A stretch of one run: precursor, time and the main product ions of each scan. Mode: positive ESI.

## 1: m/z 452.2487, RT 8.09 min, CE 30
>40%: 323.672; 140.718; 96.140; 340.745; 201.622; 90.572; 192.718.

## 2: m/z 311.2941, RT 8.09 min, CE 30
>40%: 100.426; 73.620; 84.045; 71.008; 103.330; 90.647.

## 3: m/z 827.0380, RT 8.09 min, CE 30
>40%: 643.469; 146.982; 644.473. 10-40%: 767.461; 184.073; 768.464. <10%: 621.488; 337.274; 622.495; 487.224; 185.077; 131.085; 95.085; 91.054; 93.070; 465.239; 121.101; 109.101; 133.101; 135.116; 524.311.

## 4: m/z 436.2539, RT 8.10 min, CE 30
>40%: 149.024; 409.012; 355.516; 218.191; 80.121.

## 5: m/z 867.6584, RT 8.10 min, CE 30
>40%: 184.074. 10-40%: 245.338; 236.641; 406.649; 140.514; 576.772; 219.930.

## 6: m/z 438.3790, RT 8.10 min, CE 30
>40%: 79.213; 81.857; 96.870; 56.628; 89.059; 80.801; 82.420; 98.928; 52.617.

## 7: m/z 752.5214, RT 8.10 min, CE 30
>40%: 184.073. 10-40%: 147.893; 637.714. <10%: 178.186.

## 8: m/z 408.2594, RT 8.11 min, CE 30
>40%: 231.649; 252.944; 189.140; 94.497.

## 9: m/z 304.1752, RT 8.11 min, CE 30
>40%: 130.982; 76.147; 58.518.

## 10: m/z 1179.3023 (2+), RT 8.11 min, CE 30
>40%: 184.073. 10-40%: 788.523; 524.313; 605.455; 729.449; 606.457. <10%: 826.539; 643.473; 198.088; 766.530; 1042.997; 1574.453; 528.680; 1309.394; 639.366; 167.643; 169.238.

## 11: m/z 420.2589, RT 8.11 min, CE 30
>40%: 67.822; 152.290; 83.289.

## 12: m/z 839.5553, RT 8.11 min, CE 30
>40%: 184.073. 10-40%: 623.504; 656.957; 102.054. <10%: 146.981; 345.721.

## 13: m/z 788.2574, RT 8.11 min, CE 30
>40%: 605.454; 146.982. 10-40%: 729.446; 86.096; 583.471; 184.073. <10%: 299.257; 487.220; 202.107; 123.116; 95.085; 84.081; 285.181; 119.085; 427.221; 93.070; 606.452; 216.123; 284.185; 133.101; 131.085.

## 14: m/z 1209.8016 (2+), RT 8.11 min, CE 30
>40%: 643.468; 826.539; 605.455; 184.074; 644.479. 10-40%: 767.468; 729.449; 788.520; 827.534; 251.904.

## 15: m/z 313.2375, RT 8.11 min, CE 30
>40%: 86.436; 61.148; 141.493; 138.065; 311.123.

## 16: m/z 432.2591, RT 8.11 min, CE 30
>40%: 88.112; 104.604; 62.950; 63.119.

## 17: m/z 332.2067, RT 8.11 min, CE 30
>40%: 146.077; 248.068; 90.108; 156.857; 150.067; 326.975.

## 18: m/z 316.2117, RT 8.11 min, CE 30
>40%: 316.216; 52.681; 105.487; 56.080; 108.117.

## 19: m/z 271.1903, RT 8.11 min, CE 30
>40%: 123.871; 144.165; 116.007; 135.824; 84.957; 95.038; 58.018.

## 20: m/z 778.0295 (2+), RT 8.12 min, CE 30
>40%: 184.073. 10-40%: 594.457. <10%: 605.460; 718.450; 788.515; 524.319; 729.445; 606.459; 766.542; 407.215; 595.457; 429.994; 200.988; 1034.126; 352.411; 267.595; 456.678.

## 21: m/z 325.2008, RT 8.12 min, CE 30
>40%: 55.567; 85.849; 144.599; 78.323; 253.457.

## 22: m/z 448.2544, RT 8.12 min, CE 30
>40%: 88.112; 96.753; 71.523; 373.998; 169.582; 98.190; 54.127.

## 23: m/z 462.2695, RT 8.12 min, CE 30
>40%: 191.480; 52.784; 192.746; 370.344; 173.256.

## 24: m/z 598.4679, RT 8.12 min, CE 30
>40%: 340.320; 88.538; 147.676; 102.612; 125.753; 310.360; 239.862.

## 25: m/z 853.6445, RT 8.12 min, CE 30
>40%: 184.073; 670.494; 146.982. 10-40%: 794.476; 815.268; 648.507; 699.124.

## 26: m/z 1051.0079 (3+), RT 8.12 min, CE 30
>40%: 1051.001; 285.183; 911.924; 216.123. 10-40%: 1154.852; 449.639; 499.224.

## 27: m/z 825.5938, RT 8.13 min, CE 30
>40%: 184.073; 643.470. 10-40%: 146.982; 767.471; 185.077. <10%: 621.489; 487.220; 337.275; 104.108; 490.353; 489.249; 600.625; 483.753; 137.151; 86.958.

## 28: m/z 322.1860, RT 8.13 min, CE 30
>40%: 72.255; 63.833; 215.860; 110.528; 57.372.

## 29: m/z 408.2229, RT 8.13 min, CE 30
>40%: 354.782; 64.221; 63.399; 51.498; 154.128; 110.661; 126.429; 111.336.

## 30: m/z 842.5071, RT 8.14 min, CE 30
>40%: 184.073. 10-40%: 162.956; 783.449. <10%: 575.399; 185.077.

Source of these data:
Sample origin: Caenorhabditis elegans
Mass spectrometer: Thermo Orbitrap ID-X Tribrid
This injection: genotype: osm-8(dr170) ptr-23(dr180) double mutant; medium: NGM plates with OP50, 51 mM NaCl; material: whole worms (day 1 adults); method: positive mode lipidomics, C18; time: day 1 adult; chromatography: Reversed phase; Thermo Accucore Vanquish C18+ UHPLC (100 x 2.1mm, 1.5um)
Study: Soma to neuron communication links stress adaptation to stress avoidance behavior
